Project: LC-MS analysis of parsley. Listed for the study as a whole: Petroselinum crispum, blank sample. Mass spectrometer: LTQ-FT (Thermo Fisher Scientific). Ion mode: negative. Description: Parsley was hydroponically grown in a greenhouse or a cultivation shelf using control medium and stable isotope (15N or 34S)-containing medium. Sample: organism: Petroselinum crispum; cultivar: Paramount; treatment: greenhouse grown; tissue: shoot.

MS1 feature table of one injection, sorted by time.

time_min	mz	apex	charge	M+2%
53.18	721.1610	9.4e4	1	-
53.18	471.1291	6.7e4	-	-
53.18	253.0513	3.0e4	-	-
53.18	575.1399	2.2e4	-	-
53.18	811.2037	1.1e4	-	-
53.18	617.2825	1.0e4	-	-
53.27	681.1656	6.4e4	1	-
53.27	685.3791	5.0e4	1	-
53.27	737.2301	4.6e4	1	-
53.27	803.2386	3.1e4	1	-
53.27	661.2722	3.1e4	-	-
53.27	693.3384	1.2e4	-	-
53.35	423.2236	3.8e4	-	-
53.35	469.2298	2.4e4	-	-
53.35	575.2711	1.7e4	-	-
53.35	677.3405	1.2e4	-	-
53.35	503.2493	1.2e4	-	-
53.46	381.1191	6.6e4	-	-
53.46	863.3359	4.5e4	-	-
53.46	1085.3084	3.2e4	-	-
53.46	951.3320	2.2e4	-	-
53.46	603.0974	2.0e4	-	-
53.54	631.2390	3.3e4	1	-
53.54	941.2687	2.7e4	-	-
53.61	653.3380	1.0e5	1	-
53.61	997.2881	2.1e4	-	-
53.61	977.3679	1.8e4	-	-
53.68	775.3029	1.2e5	1	-
53.68	883.2280	8.4e4	1	-
53.68	1027.2664	7.6e4	1	-
53.68	849.2368	5.8e4	1	-
53.68	739.1815	3.0e4	-	-
53.68	731.3151	2.2e4	-	-
53.68	675.2699	1.7e4	-	-
53.68	645.2588	1.7e4	-	-
53.68	441.2498	1.6e4	-	-
53.68	605.3186	1.2e4	-	-
53.68	609.1429	1.1e4	-	-
53.76	691.1470	1.6e4	-	-
53.84	771.3829	4.5e4	1	-
